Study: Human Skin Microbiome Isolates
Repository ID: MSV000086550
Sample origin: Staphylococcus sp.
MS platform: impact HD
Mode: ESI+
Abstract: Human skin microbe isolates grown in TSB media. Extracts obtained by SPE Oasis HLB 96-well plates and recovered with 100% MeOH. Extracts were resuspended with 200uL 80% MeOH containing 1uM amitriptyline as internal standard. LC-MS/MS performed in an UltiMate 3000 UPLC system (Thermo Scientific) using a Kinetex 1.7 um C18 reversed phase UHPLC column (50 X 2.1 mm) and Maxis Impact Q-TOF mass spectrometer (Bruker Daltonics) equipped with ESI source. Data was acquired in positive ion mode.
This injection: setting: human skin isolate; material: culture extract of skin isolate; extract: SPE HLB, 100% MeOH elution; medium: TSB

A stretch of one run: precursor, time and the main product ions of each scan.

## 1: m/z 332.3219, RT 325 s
91.0272: 74%; 92.0327: 7%; 240.2545: 100%; 241.2571: 18%; 332.3220: 75%

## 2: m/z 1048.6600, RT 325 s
342.2111: 1%; 441.2660: 1%; 455.3090: 1%; 456.3140: 1%; 568.3940: 1%; 569.4012: 1%; 667.4636: 1%; 685.4474: 1%; 707.4338: 6%; 708.4377: 1%; 709.4386: 1%; 732.4874: 1%; 804.4785: 4%; 805.4753: 2%; 806.4822: 1%; 878.4901: 1%; 935.5771: 2%; 936.5746: 1%; 1046.6228: 1%; 1048.6606: 100%

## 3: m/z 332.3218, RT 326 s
91.0275: 95%; 92.0317: 8%; 240.2538: 100%; 241.2584: 21%; 242.2636: 2%; 332.3221: 72%

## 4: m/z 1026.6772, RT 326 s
86.0691: 8%; 199.1625: 10%; 227.1603: 22%; 229.1034: 7%; 245.1712: 7%; 326.2335: 11%; 328.1767: 13%; 342.2184: 70%; 343.2211: 14%; 441.2647: 54%; 442.2698: 13%; 455.3063: 100%; 456.3115: 26%; 459.2764: 10%; 554.3521: 8%; 568.3943: 72%; 569.3958: 25%; 572.3633: 10%; 667.4647: 35%; 668.4645: 17%; 685.4503: 65%; 686.4539: 25%

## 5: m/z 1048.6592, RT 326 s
227.1610: 1%; 243.1245: 1%; 342.2166: 1%; 455.3001: 1%; 456.3134: 1%; 685.4501: 1%; 686.4386: 1%; 707.4402: 5%; 708.4349: 1%; 804.4756: 5%; 805.4770: 1%; 935.5687: 3%; 936.5791: 1%; 1046.6445: 1%; 1048.6580: 100%

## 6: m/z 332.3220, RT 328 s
91.0273: 91%; 92.0307: 6%; 240.2547: 100%; 241.2565: 16%; 332.3213: 78%

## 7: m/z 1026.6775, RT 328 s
86.0696: 10%; 199.1634: 9%; 227.1598: 25%; 229.1035: 7%; 245.1687: 8%; 326.2354: 11%; 328.1770: 17%; 342.2178: 73%; 343.2207: 10%; 441.2655: 53%; 442.2697: 13%; 455.3073: 100%; 456.3088: 30%; 459.2781: 10%; 554.3524: 13%; 568.3915: 73%; 569.3978: 28%; 572.3625: 14%; 667.4631: 41%; 668.4644: 15%; 685.4515: 61%; 686.4529: 31%

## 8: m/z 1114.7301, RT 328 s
199.1619: 10%; 227.1597: 15%; 326.2351: 10%; 328.1779: 19%; 356.2355: 59%; 357.2401: 14%; 434.2395: 10%; 441.2660: 67%; 442.2685: 14%; 469.3237: 100%; 470.3276: 26%; 533.3134: 20%; 554.3517: 11%; 582.4087: 82%; 583.4133: 26%; 584.4176: 10%; 681.4800: 49%; 682.4854: 19%; 759.4892: 70%; 760.4906: 27%; 1096.7224: 12%; 1097.7229: 10%

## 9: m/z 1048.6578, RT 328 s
441.2572: 2%; 707.4409: 4%; 708.4241: 2%; 804.4728: 3%; 1048.6584: 100%

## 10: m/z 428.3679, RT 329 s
69.0394: 2%; 95.0591: 2%; 309.2682: 100%; 310.2721: 32%; 311.2833: 3%; 428.3676: 10%

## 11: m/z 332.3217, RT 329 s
91.0275: 94%; 92.0310: 8%; 240.2543: 100%; 241.2579: 15%; 332.3216: 67%

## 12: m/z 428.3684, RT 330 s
83.0583: 4%; 95.0605: 4%; 97.0745: 3%; 309.2683: 100%; 310.2716: 21%; 311.2782: 4%; 428.3678: 9%

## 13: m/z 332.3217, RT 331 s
91.0277: 94%; 92.0327: 7%; 240.2124: 3%; 240.2540: 100%; 241.2602: 14%; 332.3214: 35%

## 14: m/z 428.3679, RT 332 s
69.0399: 4%; 95.0598: 3%; 97.0373: 3%; 99.0181: 5%; 107.0603: 4%; 109.0765: 3%; 149.1122: 3%; 155.0600: 4%; 309.2679: 100%; 310.2730: 30%; 311.2797: 6%; 428.3674: 10%

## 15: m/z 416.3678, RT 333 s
283.2504: 12%; 284.2570: 3%; 297.2678: 100%; 298.2704: 24%; 416.3665: 5%

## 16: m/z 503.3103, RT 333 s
110.0420: 6%; 120.0542: 6%; 127.0626: 7%; 136.0526: 7%; 155.0606: 12%; 197.1063: 6%; 229.1438: 6%; 243.1174: 6%; 311.2857: 30%; 312.2957: 9%; 389.2333: 13%; 390.2403: 11%; 460.3221: 9%; 500.3688: 6%; 501.3375: 22%; 503.3094: 100%

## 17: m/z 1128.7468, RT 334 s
227.1602: 17%; 326.2332: 9%; 328.1771: 17%; 370.2516: 59%; 371.2545: 12%; 416.2350: 9%; 434.2456: 8%; 441.2649: 53%; 442.2678: 13%; 483.3390: 100%; 484.3434: 25%; 533.3159: 13%; 554.3530: 12%; 596.4263: 66%; 597.4275: 26%; 646.4028: 9%; 695.4963: 43%; 696.5009: 16%; 741.4807: 10%; 759.4883: 60%; 760.4897: 27%; 1110.7383: 9%

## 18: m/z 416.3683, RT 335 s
283.2513: 85%; 284.2539: 17%; 285.2579: 3%; 297.2677: 100%; 298.2705: 26%; 299.2731: 4%; 414.2900: 3%; 416.3633: 9%

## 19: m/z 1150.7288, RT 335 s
370.2549: 1%; 596.4219: 1%; 760.4775: 1%; 781.4705: 4%; 782.4752: 2%; 832.5107: 6%; 833.5190: 2%; 834.5175: 1%; 1150.7264: 100%

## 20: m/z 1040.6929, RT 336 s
86.0692: 11%; 199.1634: 10%; 227.1600: 29%; 229.1038: 8%; 245.1717: 8%; 326.2335: 9%; 328.1776: 18%; 356.2351: 72%; 357.2388: 15%; 441.2657: 50%; 442.2686: 13%; 451.3119: 8%; 459.2764: 14%; 469.3233: 100%; 470.3265: 27%; 572.3653: 12%; 582.4099: 72%; 583.4135: 28%; 681.4807: 38%; 682.4848: 17%; 685.4503: 69%; 686.4529: 25%

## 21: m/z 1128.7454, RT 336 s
199.1641: 8%; 227.1600: 24%; 326.2338: 10%; 328.1765: 14%; 370.2522: 55%; 371.2548: 18%; 416.2342: 9%; 441.2656: 62%; 442.2686: 14%; 483.3394: 100%; 484.3427: 29%; 515.3050: 8%; 533.3149: 14%; 554.3535: 12%; 596.4274: 77%; 597.4284: 29%; 646.4028: 9%; 695.4988: 40%; 696.4981: 18%; 759.4874: 66%; 760.4907: 28%; 923.6109: 8%

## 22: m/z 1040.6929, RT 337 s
86.0697: 8%; 199.1639: 9%; 227.1605: 23%; 326.2343: 11%; 328.1776: 15%; 356.2355: 72%; 357.2395: 14%; 360.2058: 7%; 441.2654: 48%; 442.2692: 11%; 459.2770: 11%; 469.3234: 100%; 470.3267: 25%; 554.3548: 9%; 572.3635: 12%; 582.4106: 76%; 583.4140: 26%; 681.4789: 35%; 682.4847: 16%; 685.4508: 70%; 686.4543: 26%; 687.4570: 7%

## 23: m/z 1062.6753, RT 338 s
231.0668: 1%; 302.1065: 1%; 417.1371: 3%; 418.1373: 1%; 469.3237: 1%; 470.3263: 1%; 502.2260: 1%; 530.2218: 2%; 582.4169: 1%; 643.3174: 1%; 685.4511: 1%; 707.4336: 4%; 708.4312: 1%; 818.4902: 4%; 819.4968: 1%; 878.4884: 1%; 949.5873: 2%; 950.5887: 1%; 1060.6619: 1%; 1062.6748: 100%

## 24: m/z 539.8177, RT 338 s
86.0695: 34%; 129.0789: 11%; 263.1230: 32%; 340.3091: 19%; 362.1927: 41%; 362.6964: 12%; 372.7198: 18%; 373.7295: 12%; 381.7300: 85%; 382.2317: 44%; 417.7225: 63%; 418.2203: 30%; 426.7292: 15%; 441.2088: 15%; 474.2711: 20%; 474.7683: 16%; 483.2733: 91%; 483.7782: 63%; 484.2744: 34%; 497.2741: 96%; 498.2785: 19%; 539.8160: 100%

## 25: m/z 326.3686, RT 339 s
184.1880: 3%; 186.2037: 28%; 187.2071: 4%; 326.3682: 100%

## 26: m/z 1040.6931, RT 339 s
86.0690: 8%; 199.1635: 6%; 227.1597: 27%; 245.1736: 6%; 326.2344: 9%; 328.1782: 17%; 356.2347: 71%; 357.2383: 17%; 360.2049: 7%; 441.2663: 50%; 442.2692: 14%; 459.2753: 13%; 469.3231: 100%; 470.3249: 23%; 554.3519: 8%; 572.3637: 11%; 582.4104: 65%; 583.4133: 20%; 681.4798: 32%; 682.4837: 14%; 685.4503: 65%; 686.4526: 23%

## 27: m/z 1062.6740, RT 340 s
86.0683: 1%; 231.0648: 1%; 258.0972: 1%; 302.1074: 1%; 417.1373: 4%; 418.1435: 1%; 428.2540: 1%; 463.2684: 1%; 469.3213: 1%; 483.2395: 1%; 504.3195: 1%; 530.2255: 2%; 643.3085: 1%; 707.4334: 5%; 708.4365: 2%; 818.4865: 4%; 819.4975: 2%; 926.4688: 1%; 949.5931: 2%; 950.5956: 1%; 1060.6638: 4%; 1062.6749: 100%

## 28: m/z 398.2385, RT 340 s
283.2497: 4%; 396.2340: 5%; 398.2374: 100%

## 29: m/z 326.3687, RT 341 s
184.1880: 3%; 186.2036: 30%; 187.2067: 5%; 326.3685: 100%

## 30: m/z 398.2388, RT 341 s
217.0947: 3%; 283.2514: 6%; 396.2213: 4%; 398.2391: 100%

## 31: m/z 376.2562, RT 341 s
70.0361: 2%; 86.0323: 15%; 104.0312: 2%; 110.0485: 2%; 115.0281: 3%; 117.0452: 18%; 118.0514: 2%; 119.0619: 55%; 120.0620: 6%; 129.0484: 7%; 131.0632: 17%; 132.0647: 4%; 133.0804: 3%; 143.0653: 6%; 145.0797: 100%; 146.0838: 11%; 150.0371: 3%; 159.0962: 46%; 160.1026: 3%; 171.1012: 3%; 185.1189: 4%; 376.2550: 9%

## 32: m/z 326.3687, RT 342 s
184.1879: 3%; 186.2036: 29%; 187.2074: 4%; 326.3682: 100%

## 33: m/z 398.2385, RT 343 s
86.0671: 6%; 253.1184: 5%; 398.2374: 100%

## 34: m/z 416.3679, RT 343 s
70.0368: 3%; 88.0487: 6%; 114.0677: 12%; 132.0797: 70%; 133.0816: 5%; 150.0899: 7%; 251.0389: 3%; 283.2505: 6%; 297.2629: 2%; 311.2841: 100%; 312.2883: 28%; 313.2866: 3%; 416.3682: 19%

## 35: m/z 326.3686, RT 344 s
184.1879: 3%; 186.2037: 29%; 187.2072: 5%; 326.3686: 100%

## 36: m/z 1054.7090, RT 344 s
86.0695: 8%; 199.1633: 8%; 227.1606: 25%; 245.1717: 7%; 326.2342: 11%; 328.1779: 16%; 360.2047: 8%; 370.2513: 72%; 371.2552: 14%; 441.2658: 55%; 442.2683: 13%; 459.2764: 13%; 483.3388: 100%; 484.3423: 28%; 554.3533: 10%; 572.3631: 13%; 596.4262: 74%; 597.4294: 27%; 685.4510: 78%; 686.4536: 30%; 695.4967: 40%; 696.4998: 17%

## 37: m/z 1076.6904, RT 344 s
370.2548: 1%; 441.2665: 1%; 596.4223: 1%; 685.4456: 1%; 707.4315: 5%; 708.4394: 1%; 709.4429: 1%; 832.5092: 3%; 833.5135: 1%; 963.6089: 1%; 964.6086: 1%; 1074.6743: 1%; 1076.6904: 100%

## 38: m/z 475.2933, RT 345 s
147.0965: 3%; 251.0334: 100%; 252.0372: 20%; 253.0362: 3%; 269.0420: 3%; 307.0987: 88%; 308.1027: 22%; 309.1042: 4%; 325.1086: 2%; 363.1640: 62%; 364.1671: 17%; 365.1746: 3%; 419.2269: 3%; 473.3167: 2%

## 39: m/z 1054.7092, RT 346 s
86.0693: 9%; 199.1634: 9%; 227.1604: 23%; 245.1723: 7%; 326.2341: 9%; 328.1773: 15%; 360.2057: 8%; 370.2512: 68%; 371.2545: 15%; 441.2660: 49%; 442.2691: 13%; 459.2773: 12%; 483.3392: 100%; 484.3422: 27%; 554.3517: 10%; 572.3647: 12%; 596.4265: 71%; 597.4286: 25%; 685.4512: 73%; 686.4540: 28%; 695.4957: 35%; 696.5007: 14%

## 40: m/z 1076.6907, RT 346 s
483.3455: 1%; 484.3459: 1%; 594.3382: 1%; 596.4247: 1%; 707.4320: 4%; 708.4372: 2%; 832.5112: 4%; 833.5078: 1%; 963.6068: 2%; 964.6083: 1%; 1074.6736: 3%; 1076.6903: 100%

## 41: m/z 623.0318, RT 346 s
269.9243: 5%; 287.9365: 5%; 289.9314: 8%; 290.9163: 5%; 291.9272: 5%; 331.9448: 14%; 333.9396: 5%; 351.9524: 10%; 353.9487: 5%; 373.9578: 5%; 393.9641: 24%; 395.9603: 5%; 413.9702: 15%; 415.9669: 13%; 455.9828: 23%; 457.9798: 7%; 475.9903: 22%; 477.9855: 39%; 540.0042: 100%; 541.0052: 9%; 558.0154: 35%; 623.0314: 93%

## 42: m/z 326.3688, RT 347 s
85.0738: 1%; 184.1883: 2%; 186.2043: 24%; 187.2076: 4%; 326.3682: 100%

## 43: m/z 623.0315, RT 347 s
125.9691: 4%; 269.9235: 5%; 287.9370: 5%; 289.9318: 7%; 290.9164: 5%; 329.9492: 5%; 331.9449: 11%; 333.9398: 4%; 351.9525: 9%; 353.9486: 4%; 373.9561: 5%; 393.9638: 20%; 413.9718: 14%; 415.9654: 12%; 455.9829: 20%; 457.9787: 6%; 475.9905: 22%; 477.9859: 38%; 540.0038: 100%; 541.0068: 9%; 558.0155: 33%; 623.0315: 90%

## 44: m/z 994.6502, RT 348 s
86.0694: 11%; 199.1634: 13%; 227.1602: 27%; 229.1038: 15%; 245.1722: 12%; 310.1920: 25%; 328.1805: 23%; 342.1925: 15%; 360.2046: 13%; 423.2777: 27%; 441.2706: 55%; 442.2825: 11%; 536.3660: 18%; 554.3737: 39%; 555.3781: 12%; 653.4486: 14%; 669.4068: 12%; 685.4510: 100%; 686.4536: 36%; 881.5637: 16%; 976.6400: 12%; 994.6497: 80%

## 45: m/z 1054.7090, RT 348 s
86.0692: 10%; 199.1632: 8%; 227.1600: 32%; 245.1714: 10%; 326.2349: 11%; 328.1788: 15%; 370.2511: 61%; 371.2575: 13%; 441.2669: 41%; 442.2729: 12%; 459.2801: 14%; 481.3201: 12%; 483.3401: 100%; 484.3429: 22%; 554.3505: 9%; 572.3677: 11%; 596.4261: 65%; 597.4260: 21%; 685.4499: 65%; 686.4526: 30%; 695.4966: 31%; 696.5005: 16%

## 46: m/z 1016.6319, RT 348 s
516.7991: 1%; 707.4368: 1%; 772.4473: 1%; 903.5463: 1%; 1016.6323: 100%

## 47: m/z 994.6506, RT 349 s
86.0693: 14%; 199.1639: 16%; 227.1607: 38%; 229.1030: 16%; 245.1724: 12%; 310.1913: 30%; 328.1798: 27%; 328.1975: 23%; 342.1931: 17%; 360.2060: 14%; 423.2787: 30%; 441.2725: 50%; 442.2755: 13%; 536.3665: 19%; 554.3752: 44%; 555.3765: 13%; 653.4492: 19%; 669.4080: 15%; 685.4503: 100%; 686.4533: 41%; 881.5643: 17%; 994.6498: 86%

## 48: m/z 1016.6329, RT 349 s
707.4310: 1%; 772.4535: 1%; 903.5461: 1%; 1016.6326: 100%

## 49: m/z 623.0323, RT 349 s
269.9246: 4%; 287.9351: 4%; 289.9319: 9%; 290.9145: 4%; 291.9288: 4%; 329.9487: 4%; 331.9441: 13%; 351.9513: 8%; 353.9465: 4%; 373.9582: 4%; 393.9645: 21%; 395.9592: 5%; 413.9710: 14%; 415.9670: 13%; 455.9831: 19%; 457.9803: 6%; 475.9902: 20%; 477.9851: 35%; 540.0039: 100%; 541.0051: 8%; 558.0152: 29%; 623.0317: 88%

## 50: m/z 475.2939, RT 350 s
147.0928: 4%; 251.0336: 100%; 252.0351: 11%; 253.0430: 2%; 307.0981: 75%; 308.1034: 18%; 309.1046: 4%; 325.1107: 3%; 363.1632: 56%; 364.1656: 19%; 366.1804: 2%; 419.2269: 3%; 473.3458: 2%

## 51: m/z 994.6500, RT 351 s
86.0691: 16%; 199.1643: 17%; 201.1070: 16%; 227.1602: 35%; 229.1036: 20%; 310.1899: 33%; 328.1813: 28%; 328.1956: 26%; 342.1925: 16%; 360.2042: 14%; 423.2763: 30%; 441.2737: 52%; 536.3638: 20%; 554.3722: 46%; 555.3770: 14%; 572.3650: 14%; 653.4475: 15%; 669.4066: 14%; 685.4498: 100%; 686.4550: 41%; 881.5612: 15%; 994.6495: 77%

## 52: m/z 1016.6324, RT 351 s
685.4469: 1%; 707.4305: 1%; 772.4554: 1%; 903.5441: 1%; 1016.6336: 100%

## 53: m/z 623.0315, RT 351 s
269.9244: 4%; 287.9360: 5%; 289.9316: 7%; 290.9157: 4%; 291.9264: 4%; 329.9495: 4%; 331.9440: 13%; 333.9402: 4%; 351.9523: 9%; 353.9467: 5%; 373.9563: 5%; 393.9633: 22%; 413.9715: 13%; 415.9669: 14%; 455.9817: 21%; 457.9783: 5%; 475.9891: 22%; 477.9844: 37%; 540.0035: 100%; 541.0056: 8%; 558.0143: 30%; 623.0309: 78%

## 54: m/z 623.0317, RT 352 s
125.9687: 5%; 269.9240: 4%; 287.9364: 4%; 289.9317: 9%; 290.9151: 5%; 311.9371: 5%; 331.9446: 15%; 349.9550: 5%; 351.9510: 12%; 353.9483: 5%; 373.9580: 5%; 393.9631: 28%; 413.9710: 18%; 415.9669: 15%; 455.9826: 22%; 457.9773: 7%; 475.9897: 25%; 477.9852: 43%; 540.0035: 100%; 541.0071: 9%; 558.0140: 34%; 623.0310: 84%

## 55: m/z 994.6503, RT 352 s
86.0691: 21%; 199.1634: 21%; 201.1055: 20%; 227.1604: 47%; 229.1035: 27%; 245.1707: 19%; 310.1925: 35%; 328.1779: 36%; 360.2069: 21%; 395.2603: 20%; 423.2775: 27%; 441.2737: 56%; 536.3657: 20%; 554.3745: 46%; 657.4197: 18%; 669.4124: 18%; 671.4361: 20%; 685.4528: 92%; 686.4498: 31%; 881.5648: 19%; 976.6439: 18%; 994.6479: 100%

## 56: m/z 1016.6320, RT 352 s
519.2645: 1%; 572.3640: 1%; 671.4526: 1%; 707.4266: 1%; 772.4448: 1%; 903.5411: 1%; 1016.6320: 100%

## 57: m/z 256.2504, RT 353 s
74.0311: 5%; 88.0484: 10%; 95.0568: 4%; 102.0669: 11%; 116.0846: 4%; 256.2490: 100%

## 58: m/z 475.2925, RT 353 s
147.0951: 4%; 251.0331: 100%; 252.0338: 16%; 263.1257: 3%; 269.0426: 5%; 307.0988: 84%; 308.1039: 14%; 309.1084: 5%; 353.2473: 3%; 363.1633: 66%; 364.1685: 10%; 419.2281: 3%; 473.3539: 4%

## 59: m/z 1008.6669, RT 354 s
86.0692: 12%; 227.1609: 29%; 229.1037: 14%; 245.1724: 12%; 324.2074: 28%; 328.1776: 23%; 342.2132: 18%; 360.2053: 13%; 437.2956: 23%; 441.2660: 46%; 455.3054: 34%; 550.3836: 15%; 554.3539: 16%; 568.3936: 35%; 572.3660: 11%; 667.4576: 19%; 683.4240: 13%; 685.4511: 100%; 686.4536: 40%; 895.5801: 15%; 990.6539: 14%; 1008.6656: 90%

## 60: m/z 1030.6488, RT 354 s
786.4672: 1%; 1030.6470: 100%

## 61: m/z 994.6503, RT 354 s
199.1632: 19%; 227.1601: 27%; 229.1025: 21%; 245.1722: 20%; 300.1450: 24%; 310.1901: 17%; 328.1789: 24%; 338.2241: 20%; 360.2033: 20%; 413.2354: 27%; 441.2673: 35%; 469.3259: 20%; 554.3709: 25%; 657.4197: 53%; 658.4220: 25%; 671.4319: 25%; 685.4489: 31%; 686.4501: 22%; 881.5621: 23%; 966.6505: 17%; 976.6363: 16%; 994.6482: 100%

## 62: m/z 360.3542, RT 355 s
91.0274: 82%; 92.0312: 7%; 102.0655: 5%; 268.2874: 97%; 269.2892: 20%; 360.3540: 100%

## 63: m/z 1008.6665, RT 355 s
86.0691: 13%; 199.1640: 13%; 227.1603: 31%; 229.1035: 13%; 245.1725: 12%; 324.2076: 26%; 328.1772: 24%; 342.2146: 18%; 360.2054: 12%; 437.2958: 25%; 441.2661: 48%; 455.3061: 35%; 550.3837: 16%; 554.3543: 17%; 568.3941: 35%; 667.4578: 20%; 683.4247: 12%; 685.4512: 100%; 686.4545: 40%; 895.5809: 16%; 990.6562: 13%; 1008.6666: 93%
